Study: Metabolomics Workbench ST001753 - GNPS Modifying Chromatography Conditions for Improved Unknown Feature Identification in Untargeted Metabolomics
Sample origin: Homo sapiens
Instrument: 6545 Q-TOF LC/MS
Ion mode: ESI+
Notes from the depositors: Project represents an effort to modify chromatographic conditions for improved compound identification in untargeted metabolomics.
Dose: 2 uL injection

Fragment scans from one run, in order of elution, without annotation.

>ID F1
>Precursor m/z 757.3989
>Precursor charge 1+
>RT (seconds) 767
#mass/charge,Rel. Int.
45.045,0.83
142.162,10.94
254.161,1.69
255.028,4.06
389.980,2.45
470.359,4.98
473.154,3.35
503.096,1.13
504.236,5.05
556.284,10.00
625.987,6.88
668.975,7.72
669.992,4.19
673.004,3.94
713.961,3.51
757.398,100.00

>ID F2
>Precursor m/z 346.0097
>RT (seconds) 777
#mass/charge,Rel. Int.
45.044,5.36
84.960,9.06
111.969,5.56
112.099,100.00
113.107,31.30
116.988,8.40
140.003,15.41
141.023,10.06
153.009,5.65
153.089,5.56
154.017,5.56
156.981,6.28
158.996,7.42
168.033,17.37
170.997,6.66
171.022,16.06
171.056,6.73
186.009,12.48
186.045,15.06
187.052,18.09
196.028,6.33
197.039,7.89
199.015,43.99
200.972,10.00
212.023,24.26
214.040,20.58
215.046,16.04
229.996,10.79
243.007,17.80
257.022,7.03
258.029,63.87
259.038,13.32
285.014,12.04
301.244,7.53
302.018,9.20
303.028,18.87

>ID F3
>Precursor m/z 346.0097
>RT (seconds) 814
#mass/charge,Rel. Int.
70.064,7.23
83.085,4.42
99.982,6.48
111.979,6.53
112.099,100.00
112.992,5.74
113.105,15.71
125.996,5.10
133.084,4.41
140.003,15.17
143.002,16.05
153.009,11.35
154.018,15.62
168.036,15.84
169.043,10.71
171.021,7.59
186.008,12.93
186.044,14.56
187.052,27.69
197.036,13.00
199.016,59.47
200.024,4.19
212.021,29.27
214.056,14.79
215.044,10.25
229.998,6.08
241.027,7.74
241.993,4.93
243.007,15.65
257.022,8.78
258.029,49.71
259.037,6.59
273.962,7.19
285.014,6.80
302.021,34.18
303.026,23.35

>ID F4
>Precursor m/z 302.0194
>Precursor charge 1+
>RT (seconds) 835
#mass/charge,Rel. Int.
41.038,4.52
70.065,20.20
84.960,7.09
97.075,21.44
98.963,7.14
111.093,13.37
112.099,100.00
112.992,12.34
113.101,9.83
113.984,3.22
114.970,2.36
116.986,12.30
124.082,11.44
140.001,43.73
142.998,23.09
154.019,4.33
156.981,17.23
157.091,2.34
167.995,3.62
168.034,31.77
169.977,2.42
171.023,10.07
185.013,3.55
186.006,21.70
186.041,27.65
188.004,8.92
194.029,2.38
199.016,73.36
200.017,11.23
200.977,26.42
212.024,10.50
212.190,9.38
243.003,14.71
258.027,15.33
258.811,2.21
267.028,16.42

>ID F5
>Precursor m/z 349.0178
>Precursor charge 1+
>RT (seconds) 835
#mass/charge,Rel. Int.
45.045,11.02
57.069,3.10
101.985,4.54
109.101,3.03
111.090,3.22
112.098,3.01
130.018,3.70
140.996,4.58
155.010,5.00
169.025,7.19
171.042,13.48
172.044,7.17
173.019,3.60
174.003,3.57
184.988,3.00
187.002,10.27
188.052,3.70
189.964,13.95
196.983,3.66
200.009,6.13
201.015,5.01
203.031,9.42
213.012,5.20
214.995,3.72
215.032,100.00
217.049,11.12
233.039,3.18
243.030,6.24
245.007,3.12
246.013,12.62
257.214,4.41
259.021,23.17
261.036,32.10
287.017,3.08
305.028,37.55
349.019,28.37

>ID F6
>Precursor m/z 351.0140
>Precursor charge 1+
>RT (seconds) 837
#mass/charge,Rel. Int.
45.043,4.75
87.950,9.29
97.101,11.07
111.090,4.09
121.029,7.13
123.139,1.70
141.994,4.51
146.962,6.89
169.157,4.03
173.036,16.42
176.003,1.83
176.137,1.90
183.021,7.32
183.135,12.85
188.996,14.10
191.052,4.83
191.957,3.24
195.101,3.03
202.835,3.17
203.011,11.66
204.016,9.66
217.025,100.00
228.157,8.78
237.174,2.57
245.138,2.94
248.007,11.47
248.989,3.16
261.019,33.30
263.031,27.20
274.125,2.38
289.008,10.42
307.028,40.87
308.012,3.69
315.191,13.10
333.144,3.31
351.009,36.45

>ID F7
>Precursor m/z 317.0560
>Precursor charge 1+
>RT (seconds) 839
#mass/charge,Rel. Int.
102.056,0.86
126.039,4.30
164.088,1.72
167.086,1.64
168.057,10.68
169.054,7.42
182.042,4.23
182.070,0.73
183.045,3.48
183.072,9.43
184.044,20.79
197.049,1.58
201.040,4.36
212.077,1.31
213.045,20.15
239.065,7.23
241.063,5.58
243.053,18.57
253.081,4.64
255.055,6.24
257.047,7.89
259.082,6.67
271.051,46.50
297.035,5.66
299.050,13.07
317.058,100.00

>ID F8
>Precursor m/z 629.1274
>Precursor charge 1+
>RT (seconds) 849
#mass/charge,Rel. Int.
89.061,1.65
127.083,0.75
219.181,0.88
223.152,0.73
258.027,1.75
315.076,13.43
337.051,32.47
338.050,3.30
343.991,3.02
394.093,2.57
415.251,2.88
426.984,0.53
496.090,1.09
509.118,3.05
539.134,1.23
567.068,1.04
583.114,0.62
629.126,100.00

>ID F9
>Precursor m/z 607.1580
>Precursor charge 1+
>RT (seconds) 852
#mass/charge,Rel. Int.
89.059,2.07
99.045,1.67
123.078,10.11
140.075,6.94
147.096,2.62
175.091,11.46
247.089,6.57
253.064,2.45
293.098,20.43
302.007,1.30
314.077,5.17
315.000,4.25
315.033,6.69
315.065,100.00
315.144,1.15
315.182,1.83
315.744,3.27
316.067,21.95
319.258,1.83
411.878,1.70
419.236,1.21
449.811,1.78
514.865,2.87
531.569,1.33
540.259,14.39
588.054,2.45
591.635,11.11
591.973,6.81
607.162,5.69

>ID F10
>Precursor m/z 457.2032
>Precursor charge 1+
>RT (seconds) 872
#mass/charge,Rel. Int.
45.044,29.00
167.101,31.62
178.097,32.42
216.121,18.81
216.189,0.83
232.116,24.89
251.132,8.70
259.121,16.31
260.118,57.86
276.106,13.27
278.122,43.82
278.192,0.69
295.141,13.89
320.147,3.61
355.137,19.30
372.887,14.12
385.150,12.84
403.169,26.25
404.173,16.28
409.221,1.38
421.183,29.37
439.198,8.23
439.803,3.73
440.803,26.42
440.861,4.17
440.888,0.99
457.204,100.00

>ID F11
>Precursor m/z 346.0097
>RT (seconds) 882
#mass/charge,Rel. Int.
45.045,20.91
70.066,22.50
84.961,14.36
85.100,11.85
99.090,6.84
111.973,12.48
112.100,100.00
113.108,41.55
125.980,8.25
132.004,25.68
139.999,15.91
142.999,23.25
154.020,10.72
156.984,11.64
159.018,9.33
162.009,7.28
168.031,19.09
170.997,8.75
183.991,19.93
186.007,36.43
186.044,27.93
195.022,19.32
196.017,11.96
199.015,29.81
200.973,6.65
212.021,17.38
214.038,21.44
214.063,11.35
240.185,6.66
243.007,42.65
258.030,88.04
285.017,14.49
302.016,25.37
302.042,7.24
303.020,20.02
318.837,12.23

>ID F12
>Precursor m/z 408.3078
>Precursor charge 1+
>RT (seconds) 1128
#mass/charge,Rel. Int.
45.034,10.16
45.044,31.32
81.019,100.00
94.026,68.95
94.062,2.15
94.080,6.80
137.077,16.99
150.083,5.04
167.113,8.58
178.116,35.69
192.131,11.69
195.124,19.29
221.176,51.66
222.177,43.48
222.244,3.42
250.176,24.61
266.169,9.90
272.849,9.57
362.306,7.29
372.336,5.98
373.350,2.60
373.404,5.25
379.964,7.62
390.228,10.59
391.364,14.45
391.901,5.44

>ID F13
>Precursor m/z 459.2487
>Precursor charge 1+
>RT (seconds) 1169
#mass/charge,Rel. Int.
45.045,100.00
55.053,8.04
119.084,27.66
135.081,3.47
139.076,6.32
193.083,7.50
205.193,4.72
237.111,3.65
254.103,12.07
269.140,4.72
391.782,5.48
399.243,9.50
441.806,10.49
442.807,4.31
442.946,1.30

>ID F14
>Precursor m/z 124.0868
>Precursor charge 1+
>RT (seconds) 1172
#mass/charge,Rel. Int.
42.034,95.90
66.032,23.72
81.070,13.71
83.061,100.00
83.113,1.04
92.058,18.54
94.066,2.85
106.063,6.72
107.060,18.58
124.085,51.61

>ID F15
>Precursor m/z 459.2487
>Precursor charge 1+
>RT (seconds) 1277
#mass/charge,Rel. Int.
45.045,100.00
55.054,1.71
80.048,1.07
101.058,4.92
119.084,46.26
121.050,7.65
123.039,5.30
123.076,7.48
137.053,2.84
137.125,4.52
139.071,8.37
147.064,11.11
214.142,2.08
239.092,4.09
241.149,5.88
253.084,1.06
253.105,12.11
255.111,1.82
281.974,12.13
283.265,9.47
310.274,4.70
316.178,7.95
353.150,3.80
369.158,4.90
405.261,1.48
411.095,1.32
441.337,1.41
441.816,2.51

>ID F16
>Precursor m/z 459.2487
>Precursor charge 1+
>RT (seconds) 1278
#mass/charge,Rel. Int.
45.045,100.00
45.074,4.21
96.085,5.44
100.110,8.93
119.084,18.54
123.037,8.54
135.081,11.60
151.073,2.78
177.830,1.28
183.059,5.59
195.096,4.03
195.135,5.88
197.074,3.08
212.131,8.40
214.141,9.40
235.052,5.80
271.089,4.86
281.141,5.07
284.835,2.34
299.090,3.97
316.184,4.74
329.160,1.47
352.995,6.77
385.174,1.36
388.254,1.73
397.239,7.46
403.197,4.18
